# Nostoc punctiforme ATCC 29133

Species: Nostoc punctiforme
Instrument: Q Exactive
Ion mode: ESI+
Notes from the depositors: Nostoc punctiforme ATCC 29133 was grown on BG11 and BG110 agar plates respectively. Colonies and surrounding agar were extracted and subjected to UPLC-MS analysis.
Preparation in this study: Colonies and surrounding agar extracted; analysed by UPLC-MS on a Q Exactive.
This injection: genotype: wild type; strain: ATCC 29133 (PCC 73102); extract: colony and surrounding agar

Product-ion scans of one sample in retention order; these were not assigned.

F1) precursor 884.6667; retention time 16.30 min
Abundant: m/z 596.4385 / 596.9401
Less abundant: m/z 515.4125 / 515.9144 / 597.4416
Low abundance: m/z 308.2092 / 516.4156 / 578.4283 / 578.9297 / 597.9430

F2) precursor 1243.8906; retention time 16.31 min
Abundant: m/z 599.4468
Less abundant: m/z 600.4501 / 621.4284
Low abundance: m/z 622.4319

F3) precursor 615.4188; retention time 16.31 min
Abundant: m/z 613.4219
Low abundance: m/z 59.0610 / 81.0702 / 89.0601 / 274.9656 / 307.3084 / 437.3912 / 438.3962 / 446.1022 / 613.3308

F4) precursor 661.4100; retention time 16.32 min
Abundant: m/z 453.3591 / 615.4113
Less abundant: m/z 184.0723 / 451.3434 / 454.3621 / 471.3698 / 494.3859 / 555.3909 / 597.4016 / 616.4144

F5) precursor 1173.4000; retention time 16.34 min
Abundant: m/z 597.4323
Less abundant: m/z 515.4124 / 596.4387 / 596.9402 / 598.4348 / 599.4462
Low abundance: m/z 308.2090 / 379.3916 / 515.9143 / 578.4278

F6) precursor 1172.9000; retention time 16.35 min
Abundant: m/z 596.4386 / 597.4323
Less abundant: m/z 515.4124 / 596.9404 / 599.4467
Low abundance: m/z 308.2090 / 379.3918 / 515.9143 / 578.4284 / 598.4344

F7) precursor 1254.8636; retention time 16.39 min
Abundant: m/z 678.4077
Less abundant: m/z 615.4118 / 679.4114
Low abundance: m/z 453.3607 / 471.3718 / 555.3923 / 597.4020 / 616.4164 / 631.3697 / 677.3712

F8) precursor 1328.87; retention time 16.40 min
Abundant: m/z 599.4468
Less abundant: m/z 600.4501 / 621.4288
Low abundance: m/z 563.4988 / 577.5173 / 578.5203 / 579.5255 / 622.4316

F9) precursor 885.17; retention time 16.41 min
Abundant: m/z 596.4389 / 596.9406
Less abundant: m/z 515.4127 / 515.9146 / 578.4283 / 597.4420
Low abundance: m/z 308.2095 / 516.4158 / 578.9298 / 597.9426

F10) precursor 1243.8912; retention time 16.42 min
Abundant: m/z 599.4470
Less abundant: m/z 600.4502 / 621.4290
Low abundance: m/z 597.4323 / 622.4319

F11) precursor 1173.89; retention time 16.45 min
Abundant: m/z 597.4314 / 599.4464
Less abundant: m/z 598.4348
Low abundance: m/z 596.4387 / 596.9411 / 600.4496

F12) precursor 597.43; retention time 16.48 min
Abundant: m/z 597.4312
Low abundance: m/z 308.2090 / 308.7110 / 317.2151 / 435.3792
